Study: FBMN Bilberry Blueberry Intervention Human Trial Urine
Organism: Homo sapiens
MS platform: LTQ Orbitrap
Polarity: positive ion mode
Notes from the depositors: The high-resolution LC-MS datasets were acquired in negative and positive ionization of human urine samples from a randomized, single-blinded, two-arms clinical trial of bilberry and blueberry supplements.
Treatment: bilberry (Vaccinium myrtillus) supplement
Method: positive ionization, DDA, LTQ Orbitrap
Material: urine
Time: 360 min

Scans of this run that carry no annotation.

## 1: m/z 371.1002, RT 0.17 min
strong (>30%): 341.3524 355.0688
medium (5-30%): 128.8265 128.8361 128.8489 128.8820 142.8922 143.0242 156.9694 238.9306 262.7628 318.0633 318.2036 334.8979 341.1076 341.2330 343.2004 348.9421
weak (<5%): 128.9255 170.9826 286.2667 341.4027

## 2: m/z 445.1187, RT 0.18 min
strong (>30%): 341.3474 429.0878
medium (5-30%): 122.0593 128.8328 128.8427 128.8891 128.9217 128.9345 143.0251 156.9704 168.1686 192.7699 250.3129 262.7598 317.9762 318.0992 318.3007 341.0143 341.2193 341.3966 343.1967 348.9366

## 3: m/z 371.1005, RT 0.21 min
strong (>30%): 341.3167 355.0688
medium (5-30%): 128.8400 128.8595 128.8834 128.8938 128.9262 143.0234 156.9686 173.0583 262.7639 318.0915 343.2026 353.1779
weak (<5%): 107.0114 127.0303 128.9791 200.8790 250.3062 290.0292 292.8548 364.8415

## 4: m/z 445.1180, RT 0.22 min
strong (>30%): 341.3120 429.0869
medium (5-30%): 128.8377 128.8485 128.8694 128.8941 128.9042 128.9369 128.9788 143.0225 156.9668 186.0160 192.8902 239.0582 258.0180 262.7572 318.0338 318.1104 318.1432 318.3149 343.1455 343.1918

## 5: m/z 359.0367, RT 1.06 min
strong (>30%): 183.0049 341.0718 341.2919
medium (5-30%): 98.8810 128.8257 128.8597 128.8732 128.8934 128.9149 128.9355 128.9588 143.0311 165.0148 173.0680 183.0509 214.9939 262.7527 307.6756 318.1132 324.0704 341.1894 343.1840

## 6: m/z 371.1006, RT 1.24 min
strong (>30%): 341.3545 355.0688
medium (5-30%): 128.8769 143.0319 262.7594 307.6771 317.8911 318.0554 341.3015 341.3935 343.1938 348.9250 353.2020
weak (<5%): 128.8426 140.0945 162.9610 203.9659 220.2300 272.9688 279.0842 317.8712 341.2417

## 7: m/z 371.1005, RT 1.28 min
strong (>30%): 341.3368 355.0691
medium (5-30%): 128.8573 128.9000 136.0611 143.0409 173.0791 191.7766 236.0587 262.7408 318.1681 318.2581 341.2246 341.2758 343.1700 348.9359 354.0751
weak (<5%): 128.9427 156.9884 192.7692 292.1789 366.8534

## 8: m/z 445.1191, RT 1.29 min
strong (>30%): 341.3379 429.0880
medium (5-30%): 128.8375 128.8534 128.8631 128.8891 128.9068 143.0379 156.9848 168.1593 191.7742 262.7507 273.2294 307.6907 318.1404 318.2596 341.0167 341.2909 341.3800 343.1825 353.2125 359.0297

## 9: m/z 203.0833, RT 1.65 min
strong (>30%): 53.8982 53.9108 157.0755 185.0800
medium (5-30%): 51.9013 53.8929 53.9147 53.9192 53.9318 53.9375 53.9429 53.9494 53.9547 53.9663 53.9779 53.9896 54.0033 70.9210 128.8533 143.0258 167.0698 173.0588

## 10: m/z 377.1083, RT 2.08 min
strong (>30%): 203.0907 341.3272
medium (5-30%): 128.8623 128.9065 143.0275 181.0834 185.0804 262.7394 262.7568 307.6642 317.9192 318.0416 318.1581 341.1296 341.1916 341.2874 343.1892 348.9200

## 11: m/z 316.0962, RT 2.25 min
strong (>30%): 203.0479
medium (5-30%): 143.0316 213.0684 262.7537
weak (<5%): 75.9816 92.1285 100.0212 128.8254 128.8679 128.9112 156.9779 158.0255 160.1671 168.1646 173.0648 192.2433 207.2184 234.0607 250.2596 289.7592 305.0318 307.6747

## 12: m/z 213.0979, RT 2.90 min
strong (>30%): 53.9300 185.1028
medium (5-30%): 53.8962 53.8990 53.9024 53.9100 53.9148 53.9176 53.9250 53.9342 53.9387 53.9440 53.9495 53.9537 53.9555 53.9590 53.9706 53.9821 53.9935 54.0051 128.8317 143.0320

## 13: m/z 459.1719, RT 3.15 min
strong (>30%): 197.0914 283.0738 326.1337 341.3173
medium (5-30%): 128.8456 128.8894 128.9335 143.0440 191.7824 194.0266 262.7479 283.9704 307.7022 318.1090 318.2264 318.2827 341.2595 341.3572 343.1766 348.9549 353.2300 441.1595

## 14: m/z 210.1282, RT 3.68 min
strong (>30%): 192.0951 193.1013
medium (5-30%): 191.0889

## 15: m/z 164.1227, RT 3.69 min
strong (>30%): 122.0266 136.1056 137.1119 146.0266
medium (5-30%): 53.9242 118.0317 134.0902 145.0837 146.0900
weak (<5%): 53.8958 53.8993 53.9041 53.9067 53.9127 53.9170 53.9205 53.9277 53.9309 53.9436 53.9469 53.9752 133.0837

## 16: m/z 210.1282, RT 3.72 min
strong (>30%): 192.0951 193.1013
medium (5-30%): 191.0888
weak (<5%): 53.9044 53.9133 53.9158 53.9226 53.9265 53.9307 53.9370 53.9507

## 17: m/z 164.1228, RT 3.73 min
strong (>30%): 122.0265 136.1054 137.1119 146.0264
medium (5-30%): 53.9021 53.9047 53.9082 53.9156 53.9206 53.9239 53.9304 53.9373 53.9556 53.9602 53.9634 53.9659 53.9719 53.9765 53.9879 54.0111 118.0316 146.0900

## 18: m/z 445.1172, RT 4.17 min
strong (>30%): 341.3231 429.0872
medium (5-30%): 128.8348 128.8460 128.8573 128.8705 128.9133 128.9255 143.0210 168.1624 189.8063 196.1663 220.0472 262.7536 318.2529 341.0177 341.2099 343.1870 353.1725 359.0305 402.0370 419.1465

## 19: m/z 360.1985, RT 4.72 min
strong (>30%): 149.0592 167.0698 307.0807 325.0912 343.1016
medium (5-30%): 121.0643 173.0592 184.0967 191.0697 233.0803 245.0801 265.1068 289.0702 341.3165
weak (<5%): 128.8573 131.0487 143.0222 215.0705 261.0746 263.0890 341.2726 343.1884

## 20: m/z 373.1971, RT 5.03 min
strong (>30%): 197.1645 341.3547
medium (5-30%): 128.8312 128.8643 128.8762 128.9060 128.9305 143.0329 156.9794 192.7762 262.7475 307.6764 318.0127 318.1751 318.3073 320.9166 341.3094 341.4026 343.1830 357.0685
weak (<5%): 128.9409 341.2511

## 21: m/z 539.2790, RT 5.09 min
strong (>30%): 341.3422 467.1347 495.2916
medium (5-30%): 143.0254 156.9698 168.1675 261.8831 262.7619 318.0705 318.1124 318.1230 318.1846 318.3590 326.1060 341.2973 341.3925 343.1991 353.1792 376.2360 383.8360 474.9561 477.2788

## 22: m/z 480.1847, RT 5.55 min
strong (>30%): 203.0699 304.1541 341.3282
medium (5-30%): 128.8546 128.8648 128.8766 128.8972 128.9282 128.9395 128.9702 143.0377 191.7737 262.7506 304.1165 307.6899 318.3002 341.2771 341.3815 343.1815 379.1014 467.1078 474.9816

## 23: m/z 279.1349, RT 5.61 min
strong (>30%): 192.1014 251.1385
medium (5-30%): 134.0956 237.1225 261.1228
weak (<5%): 76.9190 94.9623 128.8346 128.8513 128.8626 128.8944 128.9468 128.9717 143.0312 156.9771 173.1075 189.0414 191.1169 219.1106 221.1257 233.1277 262.7465

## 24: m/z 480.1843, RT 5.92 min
strong (>30%): 304.1534 341.3189
medium (5-30%): 128.8302 128.8425 128.8649 128.8734 128.9017 128.9392 143.0289 168.1611 170.9825 192.8004 262.7530 307.6737 318.1478 318.2036 318.3552 343.1860 348.9384 353.1918 467.1148 474.9404

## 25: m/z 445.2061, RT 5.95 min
strong (>30%): 251.1635 341.3272 429.0886
medium (5-30%): 128.8304 128.8390 128.8502 128.8822 128.8930 128.9518 143.0305 173.0697 262.7563 269.1747 307.6754 318.1760 318.2254 318.3530 341.0206 341.4060 343.1897 348.9500 353.1962

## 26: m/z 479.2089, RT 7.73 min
strong (>30%): 449.1980
medium (5-30%): 238.1222 268.1325 341.3509 353.1639 432.1722 467.1138
weak (<5%): 128.8473 128.8613 128.8761 128.9214 128.9647 143.0175 173.0505 262.7517 318.1999 341.4143 343.1837 431.1895 461.1967 467.0273 474.9824

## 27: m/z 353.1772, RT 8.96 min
strong (>30%): 255.2103
medium (5-30%): 94.9626 128.8346 128.8450 128.8517 128.8629 128.8674 128.8783 128.9015 128.9230 143.0311 145.0997 156.9776 161.1339 192.9196 262.7413 279.9184 307.6813 318.0816 341.2960 341.3892 343.1704

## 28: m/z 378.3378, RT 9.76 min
strong (>30%): 313.2372 315.2425 316.2457
medium (5-30%): 128.8353 128.8473 128.8641 128.8929 128.9095 128.9763 143.0199 173.0534 211.2051 212.2089 213.2119 262.7491 269.2060 318.2527 318.3116 318.3563 343.1826 353.1291 353.1669

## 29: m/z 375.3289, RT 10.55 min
strong (>30%): 313.2368
medium (5-30%): 128.8850 143.0234 211.2058 262.7350 317.9897 318.1515 341.3858 343.1661
weak (<5%): 91.1189 128.8442 128.8718 128.9141 178.9642 221.8252 240.1584 252.2822 318.0655 348.9359 349.0523

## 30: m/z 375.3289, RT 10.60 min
strong (>30%): 313.2369
medium (5-30%): 128.8335 128.8483 128.8653 128.9069 128.9503 143.0307 156.9753 211.2059 262.7444 307.6711 317.9541 318.1321 341.3388
weak (<5%): 113.9088 128.9658 138.9721 170.9775 226.1941 229.2133 239.1044 353.2006

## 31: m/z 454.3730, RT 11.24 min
strong (>30%): 437.3459
medium (5-30%): 127.0157 128.8328 128.8431 128.8862 128.9062 128.9345 128.9787 128.9847 143.0245 168.1630 200.7652 211.9930 262.7524 318.0746 318.2217 343.1866 348.9637 353.1766 363.7922 383.8332 415.0239

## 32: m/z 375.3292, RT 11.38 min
strong (>30%): 313.2368
medium (5-30%): 95.0850 128.8325 128.8492 128.8643 128.8903 128.9110 128.9377 128.9808 143.0357 170.9865 173.0752 191.7711 192.7829 211.2060 262.7678 318.0492 318.2165 341.3775 343.2021 348.9531 353.2125

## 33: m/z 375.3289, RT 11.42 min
strong (>30%): 313.2368 341.4194
medium (5-30%): 97.0245 128.8345 128.8547 128.8795 128.8919 128.9158 128.9407 128.9512 143.0314 156.9785 211.2051 262.7534 307.6786 343.1863 348.9554 353.2018
weak (<5%): 159.8422 168.1590 283.7371 361.3498
